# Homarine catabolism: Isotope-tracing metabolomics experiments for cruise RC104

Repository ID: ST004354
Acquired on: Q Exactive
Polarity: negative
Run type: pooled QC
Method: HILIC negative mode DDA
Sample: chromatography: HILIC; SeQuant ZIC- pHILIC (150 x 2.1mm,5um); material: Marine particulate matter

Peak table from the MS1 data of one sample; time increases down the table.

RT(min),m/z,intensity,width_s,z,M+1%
12.32,134.865,2.6e4,28,-,-
12.32,166.951,1.3e4,10,-,-
12.35,75.007,6.0e4,43,-,-
12.35,149.055,3.3e4,20,-,-
12.35,159.067,3.3e4,9,-,-
12.35,150.052,2.6e4,17,-,-
12.35,259.994,2.5e4,24,-,-
12.35,109.076,1.7e4,118,-,-
12.35,191.042,1.6e4,18,-,-
12.35,212.123,1.5e4,19,-,-
12.35,134.071,1.3e4,13,-,-
12.35,90.008,1.3e4,20,-,-
12.37,244.016,5.7e4,21,-,-
12.37,157.122,4.0e4,181,-,-
12.37,226.018,3.3e4,23,-,-
12.37,150.058,2.4e4,10,-,-
12.37,246.013,1.8e4,22,-,-
12.37,106.068,1.6e4,19,-,-
12.37,284.009,1.6e4,23,-,-
12.37,108.019,1.3e4,15,-,-
12.39,147.042,8.9e4,19,-,-
12.39,202.003,4.9e4,21,-,-
12.39,168.027,3.7e4,21,-,-
12.39,66.008,1.7e4,5,-,-
12.39,192.039,1.6e4,17,-,-
12.39,254.028,1.4e4,17,-,-
12.39,304.004,1.4e4,16,-,-
12.39,134.048,1.3e4,14,-,-
12.41,151.055,2.7e4,20,-,-
12.41,88.003,2.4e4,45,-,-
12.41,215.051,2.0e4,17,-,-
12.41,61.003,1.9e4,33,-,-
12.41,61.026,1.9e4,43,-,-
12.41,211.066,1.3e4,24,-,-
12.43,80.915,5.0e4,127,-,-
12.43,245.017,1.4e4,18,-,-
12.43,102.987,1.4e4,30,-,-
12.46,319.050,2.9e4,18,-,-
12.46,160.953,1.5e4,10,-,-
12.48,61.115,8.1e4,15,-,-
12.48,302.007,3.2e4,11,-,-
12.48,114.900,3.1e4,15,-,-
12.48,76.997,1.9e4,27,-,-
12.50,339.024,2.7e4,16,-,-
12.50,212.026,1.8e4,27,-,-
12.54,131.034,3.3e4,28,-,-
12.54,174.087,2.1e4,10,-,-
12.54,96.983,1.3e4,66,-,-
12.56,215.009,6.3e4,105,-,-
12.56,519.156,2.4e4,18,-,-
12.56,665.214,1.8e4,33,-,-
12.58,61.036,3.4e4,34,-,-
12.58,503.161,3.1e4,30,-,-
12.60,134.035,5.9e4,15,-,-
12.60,61.017,3.8e4,11,-,-
12.60,212.132,2.8e4,14,-,-
12.60,190.072,1.4e4,25,-,-
12.60,211.912,1.3e4,18,-,-
12.62,136.050,5.1e4,6,-,-
12.62,244.059,3.8e4,22,-,-
12.62,131.081,2.0e4,18,-,-
12.64,90.008,2.4e4,5,-,-
12.64,78.958,2.1e4,30,-,-
12.64,212.123,1.7e4,17,-,-
12.67,193.071,3.2e4,13,-,-
12.69,160.060,1.9e4,22,-,-
12.71,61.115,7.5e4,8,-,-
12.71,172.009,2.9e4,7,-,-
12.71,206.162,1.6e4,114,-,-
12.71,261.913,1.3e4,14,-,-
12.73,61.000,1.2e5,11,-,-
12.73,208.949,4.0e4,43,-,-
12.73,250.922,1.6e4,20,-,-
12.73,296.897,1.3e4,14,-,-
12.75,182.058,3.7e4,22,-,-
12.75,173.046,1.6e4,16,-,-
12.78,211.279,4.2e4,35,-,-
12.78,212.025,1.6e4,52,-,-
12.79,270.065,3.1e4,23,-,-
12.79,161.044,2.6e4,32,-,-
12.79,187.987,1.5e4,18,-,-
12.81,210.986,1.6e4,23,-,-
12.84,61.115,7.8e4,16,-,-
12.84,116.024,2.0e4,15,-,-
12.84,136.978,1.7e4,5,-,-
12.86,61.001,1.1e5,7,-,-
12.86,61.017,4.8e4,7,-,-
12.86,341.108,2.2e4,26,-,-
12.86,248.973,1.4e4,17,-,-
12.88,65.013,8.4e4,6,-,-
12.88,131.035,6.2e4,8,-,-
12.88,111.055,4.0e4,24,-,-
12.88,65.997,2.5e4,23,-,-
12.88,104.024,2.4e4,7,-,-
12.88,256.236,2.1e4,29,-,-
12.88,94.028,2.1e4,37,-,-
12.88,172.062,1.9e4,32,-,-
12.88,92.974,1.9e4,44,-,-
12.88,116.019,1.7e4,132,-,-
12.88,119.024,1.7e4,31,-,-
12.88,152.045,1.4e4,29,-,-
12.88,61.006,1.3e4,10,-,-
12.90,145.051,9.8e4,27,-,-
12.90,264.910,2.1e4,13,-,-
12.92,108.019,2.9e4,27,-,-
12.92,138.018,1.6e4,23,-,-
12.92,133.039,1.6e4,36,-,-
12.92,123.019,1.5e4,26,-,-
12.92,87.019,1.4e4,113,-,-
12.92,61.009,1.3e4,33,-,-
12.94,121.028,2.8e4,39,-,-
12.94,146.024,2.5e4,9,-,-
12.96,61.002,1.3e4,60,-,-
12.96,211.066,1.3e4,7,-,-
12.98,415.145,8.0e4,16,-,-
12.98,129.018,1.8e4,30,-,-
13.00,254.424,1.4e4,18,-,-
13.00,326.875,1.3e4,11,-,-
13.03,271.900,2.1e4,18,-,-
13.03,274.909,1.4e4,15,-,-
13.05,101.023,5.4e4,19,-,-
13.05,232.964,1.3e4,12,-,-
13.07,75.007,5.5e4,9,-,-
13.07,66.008,3.4e4,4,-,-
13.07,296.897,1.7e4,13,-,-
13.07,116.958,1.6e4,129,-,-
13.07,205.035,1.5e4,18,-,-
13.07,256.423,1.4e4,31,-,-
13.10,145.013,9.3e4,23,-,-
13.10,174.940,4.2e4,180,-,-
13.10,166.951,1.6e4,22,-,-
13.11,141.000,7.1e4,24,-,-
13.11,61.036,2.2e4,46,-,-
13.11,265.411,1.3e4,20,-,-
13.13,61.115,6.4e4,12,-,-
13.13,167.996,4.9e4,27,-,-
13.13,399.046,1.8e4,16,-,-
13.13,230.954,1.7e4,100,-,-
13.13,311.398,1.4e4,18,-,-
13.15,274.944,2.1e4,74,-,-
13.15,177.039,1.8e4,24,-,-
13.15,275.125,1.5e4,14,-,-
13.15,118.003,1.5e4,47,-,-
13.17,147.029,7.0e4,36,-,-
13.17,93.016,2.4e4,31,-,-
13.17,323.028,1.9e4,18,-,-
13.20,130.040,5.3e4,13,-,-
13.20,107.043,4.9e4,39,-,-
13.20,98.948,2.7e4,56,-,-
13.20,144.055,2.1e4,26,-,-
13.20,146.035,1.9e4,57,-,-
13.20,421.075,1.7e4,15,-,-
13.20,127.050,1.5e4,14,-,-
13.20,92.032,1.3e4,14,-,-
13.22,61.115,7.5e4,9,-,-
13.22,348.381,1.7e4,8,-,-
13.24,68.013,6.9e4,7,-,-
13.24,108.019,3.7e4,8,-,-
13.24,175.062,3.2e4,10,-,-
13.24,300.924,2.4e4,43,-,-
13.24,160.051,2.1e4,21,-,-
13.24,140.045,2.0e4,8,-,-
13.24,110.043,1.7e4,69,-,-
13.24,318.886,1.7e4,25,-,-
13.24,166.061,1.7e4,27,-,-
13.24,161.046,1.6e4,37,-,-
13.24,138.030,1.6e4,28,-,-
13.24,123.019,1.4e4,41,-,-
13.27,65.013,8.5e4,7,-,-
13.27,107.024,4.5e4,13,-,-
13.27,97.039,4.3e4,11,-,-
13.27,143.107,3.5e4,71,-,-
13.27,93.008,3.2e4,19,-,-
13.27,90.008,2.8e4,21,-,-
13.27,150.030,1.8e4,30,-,-
13.27,273.157,1.7e4,16,-,-
13.27,116.034,1.7e4,15,-,-
13.27,100.003,1.5e4,19,-,-
13.29,274.909,1.5e4,25,-,-
13.31,75.007,7.0e4,53,-,-
13.31,61.017,4.2e4,20,-,-
13.31,212.017,3.4e4,20,-,-
13.31,327.375,1.6e4,13,-,-
13.33,263.911,3.0e4,53,-,-
13.33,301.163,2.2e4,20,-,-
13.33,255.923,1.7e4,43,-,-
13.33,272.401,1.6e4,22,-,-
13.33,103.919,1.5e4,33,-,-
13.33,297.398,1.3e4,18,-,-
13.35,61.017,4.4e4,19,-,-
13.35,211.911,1.9e4,45,-,-
13.35,146.096,1.9e4,87,-,-
13.35,212.123,1.6e4,44,-,-
13.35,61.003,1.4e4,18,-,-
13.37,61.017,3.2e4,16,-,-
13.37,239.140,1.3e4,10,-,-
13.39,208.949,4.3e4,45,-,-
13.39,333.059,3.5e4,18,-,-
13.39,267.902,1.3e4,22,-,-
13.41,94.992,2.9e4,40,-,-
13.41,173.977,2.3e4,108,-,-
13.41,184.007,1.3e4,51,-,-
13.43,61.115,8.5e4,11,-,-
13.43,211.279,4.8e4,16,-,-
13.43,140.011,2.6e4,36,-,-
13.43,327.874,1.6e4,14,-,-
13.43,242.933,1.3e4,26,-,-
13.43,195.947,1.3e4,20,-,-
13.46,145.051,9.7e4,17,-,-
13.46,175.024,5.5e4,21,-,-
13.46,142.962,2.3e4,101,-,-
13.46,259.141,2.2e4,20,-,-
13.46,179.941,1.9e4,25,-,-
13.46,94.912,1.9e4,18,-,-
13.46,190.072,1.5e4,30,-,-
13.46,161.082,1.4e4,30,-,-
13.48,61.001,1.0e5,8,-,-
13.48,61.036,4.2e4,40,-,-
13.48,66.008,2.7e4,22,-,-
13.48,110.023,1.4e4,20,-,-
13.48,265.411,1.3e4,12,-,-
13.50,121.028,5.6e4,12,-,-
13.53,111.055,3.8e4,25,-,-
13.53,125.034,2.8e4,13,-,-
13.53,141.965,2.6e4,59,-,-
13.53,134.071,2.6e4,12,-,-
13.53,137.034,2.4e4,14,-,-
13.53,262.901,1.9e4,42,-,-
13.53,187.930,1.6e4,45,-,-
13.53,62.999,1.5e4,30,-,-
13.53,312.396,1.4e4,17,-,-
13.53,107.037,1.3e4,60,-,-
13.55,136.050,8.9e4,9,-,-
13.55,192.972,8.4e4,182,-,-
13.55,122.035,7.2e4,11,-,-
13.55,99.019,4.0e4,15,-,-
13.55,140.045,1.8e4,11,-,-
13.55,152.045,1.8e4,28,-,-
13.55,127.050,1.7e4,20,-,-
13.55,118.003,1.5e4,34,-,-
13.55,84.019,1.4e4,16,-,-
13.56,248.965,2.5e4,72,-,-
13.56,235.121,2.2e4,80,-,-
13.56,61.004,1.3e4,23,-,-
13.59,121.028,5.1e4,5,-,-
13.59,115.002,3.7e4,31,-,-
13.59,137.026,2.3e4,21,-,-
13.59,82.005,1.8e4,18,-,-
13.59,318.886,1.6e4,18,-,-
13.59,143.914,1.5e4,56,-,-
13.61,61.115,7.4e4,5,-,-
13.61,190.918,3.5e4,83,-,-
13.61,301.924,1.8e4,34,-,-
13.61,61.026,1.7e4,28,-,-
13.61,74.988,1.3e4,53,-,-
13.61,142.980,1.3e4,17,-,-
13.62,120.055,8.9e4,14,-,-
13.62,131.035,6.8e4,17,-,-
13.62,121.051,5.8e4,12,-,-
13.62,159.066,3.9e4,24,-,-
13.62,186.078,3.8e4,7,-,-
13.62,347.881,1.6e4,19,2,65
13.62,164.045,1.4e4,24,-,-
13.64,149.046,2.8e4,23,-,-
13.64,261.913,2.2e4,11,-,-
13.64,119.024,2.0e4,24,-,-
13.64,356.894,1.8e4,56,-,-
13.64,274.921,1.5e4,31,-,-
13.64,256.921,1.4e4,19,-,-
13.67,61.001,1.0e5,11,-,-
13.67,284.267,1.5e4,41,-,-
13.67,304.886,1.4e4,54,-,-
13.69,164.938,2.9e4,57,-,-
13.69,221.444,1.7e4,24,-,-
13.69,250.963,1.6e4,30,-,-
13.69,181.013,1.3e4,19,-,-
13.71,135.055,2.1e4,12,-,-
13.71,262.413,1.6e4,19,-,-
13.71,133.059,1.3e4,23,-,-
13.73,145.051,1.1e5,6,-,-
13.73,92.024,8.0e4,12,-,-
13.73,148.050,6.6e4,11,-,-
13.73,134.035,5.9e4,14,-,-
13.73,163.061,5.8e4,14,-,-
13.73,68.013,5.0e4,25,-,-
13.73,65.013,4.9e4,8,-,-
13.73,95.024,4.8e4,8,-,-
13.73,133.051,4.8e4,11,-,-
13.73,150.066,4.7e4,14,-,-
13.73,61.017,4.6e4,5,-,-
13.73,110.035,4.6e4,6,-,-
13.73,118.040,4.5e4,6,-,-
13.73,124.050,4.1e4,41,-,-
13.73,171.067,3.5e4,9,-,-
13.73,138.066,3.4e4,6,-,-
13.73,147.066,3.3e4,6,-,-
13.73,100.039,2.9e4,28,-,-
13.73,111.019,2.8e4,14,-,-
13.73,189.077,2.7e4,23,-,-
13.73,146.071,2.2e4,10,-,-
13.73,133.039,1.7e4,20,-,-
13.73,154.086,1.7e4,17,-,-
13.73,139.050,1.6e4,8,-,-
13.73,171.138,1.6e4,37,-,-
13.73,198.078,1.5e4,49,-,-
13.73,306.899,1.5e4,42,-,-
13.75,61.000,1.1e5,10,-,-
13.75,156.942,6.1e4,130,-,-
13.75,157.051,4.0e4,6,-,-
13.75,199.937,2.3e4,6,-,-
13.75,241.923,2.1e4,60,-,-
13.75,94.028,1.3e4,31,-,-
13.77,188.953,3.7e4,60,-,-
13.77,259.022,3.6e4,13,-,-
13.77,238.948,2.1e4,46,-,-
13.77,245.913,1.8e4,72,-,-
13.77,253.924,1.3e4,12,-,-
13.79,150.958,6.1e4,120,-,-
13.79,226.054,5.3e4,88,-,-
13.79,230.967,3.0e4,79,1,26
13.79,134.985,1.7e4,33,-,-
13.81,103.002,1.1e5,16,-,-
13.81,212.055,9.2e4,53,-,-
13.81,212.122,1.9e4,51,-,-
13.81,134.016,1.8e4,12,-,-
13.81,298.903,1.7e4,17,-,-
13.81,157.011,1.5e4,16,-,-
13.81,239.140,1.5e4,14,-,-
13.81,78.958,1.3e4,17,-,-
13.84,272.924,3.9e4,89,1,24
13.84,220.944,1.7e4,68,-,-
13.84,274.909,1.5e4,13,-,-
13.84,135.029,1.5e4,30,-,-
13.84,302.921,1.5e4,14,-,-
13.84,348.912,1.3e4,28,-,-
13.86,212.017,3.8e4,27,-,-
13.86,261.913,1.6e4,39,-,-
13.86,250.963,1.6e4,22,-,-
13.86,327.873,1.5e4,11,-,-
13.88,256.423,2.1e4,6,2,54
13.88,340.916,1.3e4,86,-,-
13.91,264.943,2.5e4,75,-,-
13.91,288.958,1.9e4,25,-,-
13.91,136.862,1.5e4,27,-,-
13.93,262.901,2.1e4,16,-,-
13.93,131.035,1.8e4,6,-,-
13.93,166.951,1.5e4,45,-,-
13.95,61.115,1.0e5,10,-,-
13.95,211.279,5.7e4,25,-,-
13.95,180.957,3.4e4,51,-,-
13.95,257.947,2.2e4,75,-,-
13.95,254.912,1.7e4,36,-,-
13.95,355.870,1.5e4,14,-,-
13.96,158.007,5.5e4,190,-,-
13.96,61.017,4.6e4,14,-,-
13.96,296.897,1.6e4,60,-,-
13.96,109.076,1.4e4,64,-,-
13.96,265.910,1.3e4,23,-,-
13.96,154.086,1.3e4,14,-,-
13.99,61.001,1.1e5,6,-,-
13.99,212.132,3.2e4,26,-,-
13.99,143.978,1.6e4,55,-,-
13.99,152.954,1.5e4,9,-,-
13.99,211.066,1.4e4,36,-,-
14.01,327.375,1.5e4,21,-,-
14.03,172.976,8.2e4,115,-,-
14.03,105.935,2.1e4,28,-,-
14.06,256.946,4.7e4,104,-,-
14.06,94.992,4.3e4,39,-,-
14.06,92.966,1.9e4,26,-,-
14.06,304.886,1.7e4,9,-,-
14.06,200.953,1.5e4,79,-,-
14.06,179.941,1.3e4,31,-,-
14.08,174.973,2.5e4,73,-,-
14.08,203.928,1.6e4,33,-,-
14.08,232.964,1.4e4,38,-,-
14.10,149.962,4.7e4,117,-,-
14.10,198.955,4.1e4,106,-,-
14.10,131.035,2.3e4,8,-,-
14.10,267.902,1.4e4,22,-,-
14.13,222.929,3.8e4,62,-,-
14.13,258.944,2.2e4,31,-,-
14.13,212.025,1.8e4,20,-,-
14.13,290.922,1.7e4,101,-,-
14.13,228.933,1.5e4,15,-,-
14.14,207.952,3.8e4,104,-,-
14.16,316.901,2.3e4,34,-,-
14.18,145.051,8.0e4,12,-,-
14.18,61.115,7.9e4,16,-,-
14.18,131.035,4.7e4,5,-,-
14.18,211.279,4.6e4,14,-,-
14.18,61.017,4.0e4,13,-,-
14.18,94.912,1.7e4,43,-,-
14.20,148.050,7.4e4,24,-,-
14.20,318.886,1.7e4,16,-,-
14.23,105.044,9.0e4,22,-,-
14.23,208.949,4.6e4,23,-,-
14.23,271.900,2.4e4,13,2,43
14.23,160.050,2.1e4,7,-,-
14.23,265.411,2.0e4,19,-,-
